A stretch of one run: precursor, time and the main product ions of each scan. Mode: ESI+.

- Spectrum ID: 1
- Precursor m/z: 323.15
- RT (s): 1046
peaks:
[86.0957, 40]
[120.0795, 60]
[146.0586, 29]
[163.9840, 25]
[177.1004, 30]
[188.0684, 100]
[196.0617, 48]
[205.0946, 33]
[218.0311, 24]
[234.0080, 21]
END

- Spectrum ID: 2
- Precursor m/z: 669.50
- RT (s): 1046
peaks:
[196.0621, 100]
[218.0393, 24]
[234.0151, 45]
[318.1766, 12]
[391.1141, 14]
[413.0858, 43]
[429.0625, 26]
[447.0321, 12]
[481.2534, 14]
[497.2279, 23]
END

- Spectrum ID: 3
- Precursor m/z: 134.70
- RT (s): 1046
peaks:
[50.9724, 35]
[58.9878, 100]
[62.9895, 93]
[72.9363, 19]
[73.9742, 15]
[74.9781, 44]
[75.9792, 12]
[81.9896, 27]
[82.9906, 55]
[84.9588, 13]
END

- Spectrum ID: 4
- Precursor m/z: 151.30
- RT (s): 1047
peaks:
[55.9333, 19]
[57.9344, 40]
[59.9296, 22]
[62.9890, 13]
[72.9368, 100]
[74.9356, 17]
[87.9043, 17]
[102.9277, 17]
[117.9135, 9]
[130.9494, 11]
END

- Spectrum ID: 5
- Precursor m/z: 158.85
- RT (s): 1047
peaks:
[56.9631, 5]
[57.9338, 8]
[58.0641, 6]
[61.0096, 16]
[62.9891, 6]
[63.9972, 66]
[79.0204, 100]
[100.0721, 5]
[119.9159, 14]
[120.9240, 6]
END

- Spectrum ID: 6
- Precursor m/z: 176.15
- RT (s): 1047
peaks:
[55.9343, 8]
[57.9332, 10]
[70.0639, 7]
[72.9356, 10]
[79.0203, 22]
[101.0019, 100]
[101.9220, 10]
[102.9272, 8]
[132.9389, 6]
[134.9537, 30]
END

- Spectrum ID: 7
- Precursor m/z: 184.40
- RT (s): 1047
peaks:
[55.0545, 10]
[79.0202, 13]
[84.9590, 8]
[102.9680, 14]
[108.0278, 10]
[118.9992, 14]
[130.9507, 26]
[174.0054, 100]
[175.0055, 11]
[181.9516, 8]
END

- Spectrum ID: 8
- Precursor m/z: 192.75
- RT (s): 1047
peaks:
[56.0495, 11]
[70.0648, 22]
[100.0749, 100]
[114.0907, 30]
[119.9180, 7]
[152.0351, 14]
[174.0036, 7]
[175.0056, 7]
[176.0010, 10]
[189.9810, 18]
END

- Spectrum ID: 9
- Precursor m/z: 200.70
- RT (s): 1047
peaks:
[57.9345, 37]
[100.0740, 92]
[101.0772, 65]
[119.9164, 41]
[120.9224, 41]
[135.9463, 63]
[137.9395, 30]
[154.0634, 94]
[197.0651, 100]
[198.0574, 91]
END

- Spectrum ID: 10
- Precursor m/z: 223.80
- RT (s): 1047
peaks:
[79.0205, 13]
[103.0051, 100]
[104.0061, 17]
[105.0013, 16]
[127.9680, 14]
[142.9888, 32]
[146.9935, 61]
[147.9946, 10]
[148.9921, 11]
[196.0611, 13]
END

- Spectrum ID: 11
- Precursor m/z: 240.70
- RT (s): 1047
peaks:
[85.9715, 15]
[148.9607, 78]
[149.9609, 12]
[150.9584, 14]
[163.9841, 100]
[164.9860, 14]
[165.9820, 18]
[174.0047, 9]
[196.0616, 39]
[218.0300, 42]
END

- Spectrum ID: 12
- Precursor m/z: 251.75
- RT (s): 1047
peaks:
[134.9424, 30]
[153.8906, 40]
[155.8899, 30]
[168.9144, 55]
[170.9142, 80]
[172.9110, 47]
[174.0043, 29]
[196.0616, 100]
[218.0313, 85]
[234.0072, 51]
END

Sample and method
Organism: Brachypodium distachyon
Instrument: TripleTOF 6600
Preparation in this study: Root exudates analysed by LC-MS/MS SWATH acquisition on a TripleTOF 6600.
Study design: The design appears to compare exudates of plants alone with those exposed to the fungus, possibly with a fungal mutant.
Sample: method: LC-MS/MS SWATH, TripleTOF 6600; material: root exudate
Data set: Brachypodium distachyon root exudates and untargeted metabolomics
